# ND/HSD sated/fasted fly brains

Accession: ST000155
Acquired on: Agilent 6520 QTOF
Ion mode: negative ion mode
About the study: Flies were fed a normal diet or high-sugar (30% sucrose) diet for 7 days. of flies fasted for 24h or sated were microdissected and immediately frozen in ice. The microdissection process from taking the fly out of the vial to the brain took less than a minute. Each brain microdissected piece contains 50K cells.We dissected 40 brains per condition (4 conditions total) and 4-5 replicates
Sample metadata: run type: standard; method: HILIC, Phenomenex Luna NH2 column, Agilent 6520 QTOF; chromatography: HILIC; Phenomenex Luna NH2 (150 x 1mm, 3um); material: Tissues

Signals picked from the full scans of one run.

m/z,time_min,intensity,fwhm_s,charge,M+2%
176.931,25.15,1.4e3,47,-,-
259.919,25.17,1.5e3,11,-,-
415.876,25.23,1.4e3,6,-,-
455.832,25.28,1.5e3,12,-,-
254.906,25.30,1.6e3,74,-,-
371.867,25.38,1.6e3,185,-,-
413.856,25.42,1.5e3,12,-,-
294.889,25.50,3.1e3,167,-,-
596.808,25.50,1.3e3,24,-,-
257.923,25.57,2.2e3,6,-,-
270.881,25.80,2.7e3,175,-,-
413.823,25.82,1.5e3,6,-,-
353.857,25.82,1.4e3,63,-,-
372.865,25.98,1.6e3,238,-,-
138.938,25.98,1.4e3,14,-,-
413.860,26.10,1.7e3,7,-,-
426.022,26.22,3.1e3,18,-,-
291.083,26.22,1.7e3,14,-,-
505.988,26.25,8.8e3,15,1,6
638.783,26.33,2.1e3,253,-,-
520.843,26.45,1.4e3,10,1,-
490.801,26.50,1.8e3,259,-,-
413.873,26.50,1.5e3,8,-,-
260.919,26.52,1.7e3,69,-,-
311.903,26.55,1.9e3,211,-,-
612.785,26.55,1.4e3,89,-,-
413.823,26.60,1.6e3,12,-,-
413.860,26.65,1.9e3,11,-,-
288.910,26.78,2.2e3,175,-,-
166.023,26.78,2.1e3,53,-,-
259.921,26.87,2.1e3,93,-,-
257.925,26.90,3.3e3,206,-,-
501.839,26.97,1.5e3,90,-,-
258.921,27.03,1.0e4,403,-,-
174.956,27.03,6.3e3,67,-,-
214.914,27.03,2.4e3,127,-,-
760.767,27.03,1.4e3,138,-,-
339.897,27.03,1.3e3,76,-,-
415.873,27.05,2.2e3,142,-,-
260.919,27.05,1.5e3,56,-,-
439.875,27.07,2.5e3,304,-,-
137.937,27.07,1.6e3,104,-,-
441.872,27.08,1.9e3,110,-,-
312.904,27.10,3.2e3,153,-,-
353.859,27.10,1.5e3,52,-,-
226.010,27.10,1.4e3,5,-,-
336.898,27.12,3.3e4,421,-,-
225.011,27.12,8.7e3,11,2,-
274.881,27.12,3.9e3,256,-,-
517.851,27.12,2.7e3,211,-,-
380.906,27.12,1.8e3,118,1,-
292.891,27.13,1.8e4,312,-,-
310.902,27.13,7.6e3,298,-,-
414.874,27.13,6.3e3,421,-,-
395.868,27.13,6.0e3,458,-,-
518.849,27.13,5.9e3,329,1,29
260.922,27.13,1.5e3,16,-,-
370.868,27.15,5.5e3,298,1,-
293.891,27.15,4.3e3,286,-,-
596.811,27.15,1.5e3,36,1,-
476.840,27.17,5.4e3,481,-,-
396.865,27.18,2.5e4,481,1,24
210.920,27.18,3.8e3,189,-,-
294.889,27.18,3.6e3,103,-,-
500.839,27.18,3.4e3,135,-,-
225.515,27.18,1.5e3,6,-,-
442.870,27.18,1.5e3,108,-,-
337.898,27.20,9.2e3,327,-,-
335.902,27.20,9.0e3,325,-,-
338.897,27.20,6.2e3,329,-,-
430.834,27.20,2.7e3,285,-,-
474.842,27.22,1.9e4,502,-,-
456.832,27.22,6.7e3,495,-,-
352.858,27.22,5.2e3,354,-,-
196.904,27.22,1.6e3,31,-,-
440.872,27.23,4.8e3,298,-,-
314.027,27.23,4.5e3,9,2,-
318.888,27.23,2.5e3,220,-,-
499.842,27.23,1.5e3,258,-,-
399.863,27.23,1.5e3,171,-,-
416.269,27.23,1.3e3,44,-,-
473.845,27.25,4.9e3,480,-,-
354.856,27.25,1.5e3,200,-,-
415.874,27.27,2.1e3,67,-,-
413.875,27.27,1.7e3,13,-,-
235.181,27.27,1.6e3,74,-,-
311.904,27.28,2.0e3,58,-,-
552.818,27.32,2.8e3,287,-,-
458.830,27.32,2.1e3,422,-,-
477.840,27.32,1.6e3,298,-,-
416.873,27.32,1.6e3,197,-,-
274.881,27.33,3.5e3,68,-,-
196.906,27.33,1.7e3,52,-,-
412.824,27.35,5.0e3,430,-,-
520.848,27.38,1.5e3,43,-,-
233.925,27.40,4.1e3,96,-,-
255.234,27.40,3.1e3,27,-,-
533.812,27.40,2.1e3,175,-,-
281.249,27.42,1.7e3,15,-,-
364.887,27.43,1.4e3,12,1,-
265.149,27.48,6.9e3,18,1,-
594.776,27.53,2.4e3,425,-,-
455.835,27.53,2.0e3,376,-,-
248.973,27.57,1.1e4,40,-,-
283.266,27.60,1.5e3,18,-,-
596.802,27.63,1.4e3,41,-,-
288.910,27.67,3.7e3,163,-,-
413.824,27.73,1.5e3,16,-,-
413.875,27.75,1.4e3,15,-,-
225.012,27.77,2.6e3,25,-,-
364.890,27.78,1.4e3,170,-,-
259.921,27.82,1.6e3,62,-,-
612.785,27.82,1.5e3,84,-,-
399.863,27.88,1.4e3,72,-,-
457.832,28.05,2.6e3,417,-,-
293.890,28.08,1.9e3,45,-,-
210.926,28.10,3.9e3,61,-,-
194.939,28.13,1.8e3,67,-,-
435.084,28.37,1.6e3,29,1,-
415.874,28.48,1.6e3,84,-,-
519.849,28.67,1.7e3,109,-,-
413.875,28.78,1.4e3,19,-,-
257.925,28.87,1.7e3,73,-,-
194.938,29.17,1.5e3,12,-,-
705.991,29.20,2.3e3,153,-,-
210.925,29.38,3.4e3,153,-,-
270.883,29.43,1.5e3,17,-,-
274.879,29.45,1.7e3,9,-,-
274.881,29.47,1.8e3,124,-,-
293.891,29.50,1.8e3,46,-,-
283.264,29.63,1.5e3,70,-,-
579.812,29.77,1.6e3,12,-,-
294.890,29.77,1.4e3,40,-,-
293.891,29.78,1.5e3,37,-,-
415.874,29.83,1.5e3,70,-,-
156.946,30.12,1.9e3,63,-,-
210.923,30.13,2.2e3,12,-,-
192.902,30.15,1.6e3,7,-,-
208.070,30.48,1.6e3,169,-,-
1002.922,30.70,1.6e3,135,-,-
192.902,30.82,1.4e3,21,-,-
435.084,30.85,1.4e3,25,-,-
255.235,30.95,1.6e3,10,1,-
578.819,31.12,2.0e3,13,-,-
370.871,31.15,1.5e3,10,-,-
210.923,31.20,2.8e3,18,-,-
255.233,31.57,2.1e3,173,-,-
208.070,31.57,1.6e3,62,-,-
288.911,31.62,1.4e3,8,-,-
192.903,31.65,1.4e3,52,-,-
210.923,31.73,2.3e3,9,-,-
208.071,31.93,1.7e3,16,-,-
192.902,31.95,1.4e3,10,-,-
312.906,31.98,1.8e3,189,-,-
192.903,32.07,1.6e3,82,-,-
176.045,32.17,2.1e3,304,-,-
457.832,32.22,1.3e3,132,-,-
435.084,32.62,1.4e3,9,-,-
270.881,32.90,1.5e3,26,-,-
440.873,32.92,1.5e3,50,-,-
194.940,32.92,1.4e3,35,-,-
270.881,33.20,1.5e3,67,-,-
435.085,33.30,1.9e3,10,1,-
270.884,33.32,1.5e3,10,-,-
283.265,33.40,1.5e3,89,-,-
192.903,33.52,1.4e3,48,-,-
194.938,33.73,1.8e3,155,-,-
234.924,33.88,1.4e3,49,-,-
352.856,33.95,1.6e3,23,-,-
338.896,34.00,2.6e3,160,1,-
208.070,34.00,1.7e3,152,-,-
194.938,34.07,1.8e3,178,-,-
155.947,34.13,2.1e3,130,-,-
473.845,34.20,1.7e3,109,-,-
234.922,34.32,1.4e3,46,-,-
283.264,34.33,1.5e3,144,-,-
370.867,34.42,1.4e3,85,-,-
210.925,34.43,2.8e3,233,-,-
288.909,34.67,2.2e3,358,-,-
176.045,34.68,2.3e3,71,-,-
192.903,34.72,1.5e3,57,-,-
352.857,34.77,1.6e3,80,-,-
156.946,34.78,1.8e3,228,-,-
337.900,34.93,2.3e3,12,-,-
176.046,34.98,2.0e3,12,-,-
247.048,35.00,1.4e3,36,-,-
270.881,35.08,1.9e3,118,-,-
176.045,35.18,2.1e3,112,-,-
285.099,35.18,1.6e3,242,-,-
208.070,35.22,1.8e3,71,-,-
193.053,35.22,1.4e3,133,-,-
285.101,35.50,1.5e3,5,-,-
234.923,35.67,1.4e3,82,-,-
285.100,35.82,1.7e3,50,-,-
255.233,36.13,2.4e3,321,-,-
174.955,36.13,1.8e3,45,-,-
285.097,36.43,1.4e3,11,-,-
288.910,36.55,1.7e3,47,-,-
171.138,36.65,1.4e3,50,-,-
208.069,36.88,1.7e3,77,-,-
